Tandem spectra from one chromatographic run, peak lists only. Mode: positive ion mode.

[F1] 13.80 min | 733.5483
**LARGE (15-100%)** 184.0730, 733.5441
**SMALL (0-15%)** 731.4811, 277.2769, 125.0010, 186.0714, 412.2998, 265.2669, 451.2616

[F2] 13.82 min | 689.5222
**LARGE (15-100%)** 689.5186
**SMALL (0-15%)** 687.4380, 264.2669, 265.2714, 435.2790, 575.4940, 249.1867, 97.1019, 686.4642, 657.3293, 687.4992, 109.1012, 238.2535, 245.1784

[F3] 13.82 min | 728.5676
**LARGE (15-100%)** 276.2690, 184.0731, 277.2721, 530.4934, 264.2702, 685.4413, 272.2552
**SMALL (0-15%)** 430.2924, 259.2416, 368.3098, 548.5052, 108.0824, 549.5060, 355.2815

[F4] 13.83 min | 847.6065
**LARGE (15-100%)** 847.6061
**SMALL (0-15%)** 184.0727, 455.3258, 845.5742, 191.0642, 135.1180, 215.0157, 124.0508

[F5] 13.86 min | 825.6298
**LARGE (15-100%)** 397.3099, 398.3119
**SMALL (0-15%)** 357.2754, 399.3161, 379.2962, 255.2111, 201.1667

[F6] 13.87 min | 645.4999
**LARGE (15-100%)** 645.4921
**SMALL (0-15%)** 236.9444, 95.0840, 282.2713, 161.1326, 642.5316, 471.2566, 133.9768, 104.0593, 157.1061, 583.4358, 386.9251

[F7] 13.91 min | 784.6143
**LARGE (15-100%)** 184.0733, 357.2791
**SMALL (0-15%)** 358.2828, 185.0768

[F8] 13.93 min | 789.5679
**LARGE (15-100%)** 789.5633
**SMALL (0-15%)** 184.0725, 415.2820, 397.2695, 416.2867, 398.2748, 358.2859, 357.2823, 359.2840, 185.0740, 787.5955, 415.2350, 399.2781

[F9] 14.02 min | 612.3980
**LARGE (15-100%)** 182.0487, 612.3931, 250.1114, 196.0656, 544.3287, 556.3292
**SMALL (0-15%)** 194.0506, 545.3378, 557.3273, 162.9077, 251.1260, 195.0512, 496.3035, 374.2387

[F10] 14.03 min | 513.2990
**LARGE (15-100%)** 142.9352, 256.2613, 283.2661, 228.2283, 210.2215, 152.0845, 257.2630

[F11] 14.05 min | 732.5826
**LARGE (15-100%)** 414.3000, 184.0727, 339.2686, 415.3012
**SMALL (0-15%)** 321.2608, 340.2706, 158.0817, 229.1582, 357.2784, 304.1917, 201.1658, 416.3124, 177.1279, 215.1790

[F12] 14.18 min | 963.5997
**LARGE (15-100%)** 963.5963
**SMALL (0-15%)** 683.3585, 960.6685, 801.5663, 321.2307, 149.1399, 195.0973, 249.1887

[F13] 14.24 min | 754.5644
**LARGE (15-100%)** 184.0731, 754.5622
**SMALL (0-15%)** 752.5435, 736.5449, 454.3045, 124.9996, 751.5190, 323.2507, 177.1669, 470.2960, 98.9840, 636.3060, 680.5461, 175.1340

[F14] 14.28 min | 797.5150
**LARGE (15-100%)** 797.5188, 184.0759, 519.2928, 520.2939
**SMALL (0-15%)** 367.2992, 538.5293, 464.2844, 339.2843, 217.1584, 262.2518, 288.1386, 263.1859, 795.5533, 85.0306

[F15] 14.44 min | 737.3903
**LARGE (15-100%)** 342.2785, 343.2842, 306.2800, 705.3654, 286.0290
**SMALL (0-15%)** 706.3654, 346.0824, 318.0497, 707.3744, 320.0500, 288.0199, 735.5287, 734.5331, 338.2905

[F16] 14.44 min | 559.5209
**LARGE (15-100%)** 559.5137
**SMALL (0-15%)** 161.1317, 124.1123, 283.1228, 77.0393, 265.2104

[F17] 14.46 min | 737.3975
**LARGE (15-100%)** 342.2798, 705.3687, 286.0246, 318.0526, 343.2841, 306.2780
**SMALL (0-15%)** 706.3718, 346.0826, 337.2744, 707.3641, 288.0317, 81.0715, 287.0313, 735.5477

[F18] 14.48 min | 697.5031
**LARGE (15-100%)** 264.2668, 697.5044, 401.2636, 282.2799
**SMALL (0-15%)** 695.5245, 252.2695, 402.2713, 319.2142, 520.5019, 403.2905, 265.2737, 173.1391, 524.5004, 587.4701

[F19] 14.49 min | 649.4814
**LARGE (15-100%)** 649.4788, 562.4288
**SMALL (0-15%)** 480.4908, 203.1045, 421.2658, 647.4951, 407.2539, 631.4739, 339.2682, 135.1182, 117.0827, 287.1269, 237.1175, 647.4214

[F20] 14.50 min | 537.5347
**LARGE (15-100%)** 282.2785, 283.2831, 281.2937
**SMALL (0-15%)** 299.3039

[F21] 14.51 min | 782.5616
**LARGE (15-100%)** 184.0726, 464.2830
**SMALL (0-15%)** 465.2866, 339.2666, 185.0799, 126.0229, 208.0574

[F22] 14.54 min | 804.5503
**LARGE (15-100%)** 184.0728, 148.0042, 486.2645
**SMALL (0-15%)** 679.5253, 487.2735, 680.5450, 124.9996, 95.0889, 185.0730

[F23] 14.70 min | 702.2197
**LARGE (15-100%)** 355.0695, 299.0631, 359.0290, 223.0639, 285.0116, 356.0713, 225.0446, 357.0689, 360.0267, 429.0901, 300.0648
**SMALL (0-15%)** 371.1016, 281.0492, 286.0085

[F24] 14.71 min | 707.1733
**LARGE (15-100%)** 707.1693, 357.0705
**SMALL (0-15%)** 361.0244, 355.0717, 356.0684, 301.0586, 223.0635, 299.0615, 225.0405, 358.0679, 285.0109, 287.0096, 360.0269, 300.0668

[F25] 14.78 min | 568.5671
**LARGE (15-100%)** 284.2950, 568.5696, 311.2952, 312.3209, 283.2615, 285.2971, 313.3322
**SMALL (0-15%)** 310.3090, 282.2758, 302.3084, 327.3377, 280.2685, 330.3386, 311.2155

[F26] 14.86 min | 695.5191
**LARGE (15-100%)** 695.5214
**SMALL (0-15%)** 415.2434, 416.2477, 395.2590, 401.2680, 317.2141, 324.2587, 318.2139, 693.4380, 137.0957, 313.2188, 693.5161, 337.1981, 239.1183

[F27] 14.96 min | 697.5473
**LARGE (15-100%)** 695.5167, 397.2679, 323.2562, 401.2674, 415.2525, 324.2654, 398.2674, 161.1308, 321.2374
**SMALL (0-15%)** 338.3163, 416.2495, 591.3600, 250.1405, 179.1431

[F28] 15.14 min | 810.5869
**LARGE (15-100%)** 184.0726, 492.3095, 339.2696
**SMALL (0-15%)** 493.3160, 321.2612, 236.0950, 185.0707, 330.1705, 296.2425, 552.5314, 186.0717, 807.6102, 137.0542, 201.1613

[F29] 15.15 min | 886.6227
**LARGE (15-100%)** 494.3273, 495.3325, 357.2842
**SMALL (0-15%)** 341.2847, 496.3471, 323.2754, 358.2816, 330.1692, 149.1322, 195.1112, 495.2330, 305.9768, 342.2810, 493.3015

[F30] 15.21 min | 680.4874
**LARGE (15-100%)** 551.3269, 495.2703, 607.3986, 552.3287, 496.2705, 439.2061, 663.4553, 608.4021, 678.5239
**SMALL (0-15%)** 664.4564, 497.2730, 677.5167, 120.0455, 405.3471

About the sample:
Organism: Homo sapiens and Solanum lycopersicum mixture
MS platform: maXis
Study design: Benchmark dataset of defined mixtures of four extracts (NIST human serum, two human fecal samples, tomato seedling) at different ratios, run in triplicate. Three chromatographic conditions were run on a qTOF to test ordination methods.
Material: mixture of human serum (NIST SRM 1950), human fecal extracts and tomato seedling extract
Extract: 70/30 methanol/water, SPE Oasis HLB
Serum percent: 0
Data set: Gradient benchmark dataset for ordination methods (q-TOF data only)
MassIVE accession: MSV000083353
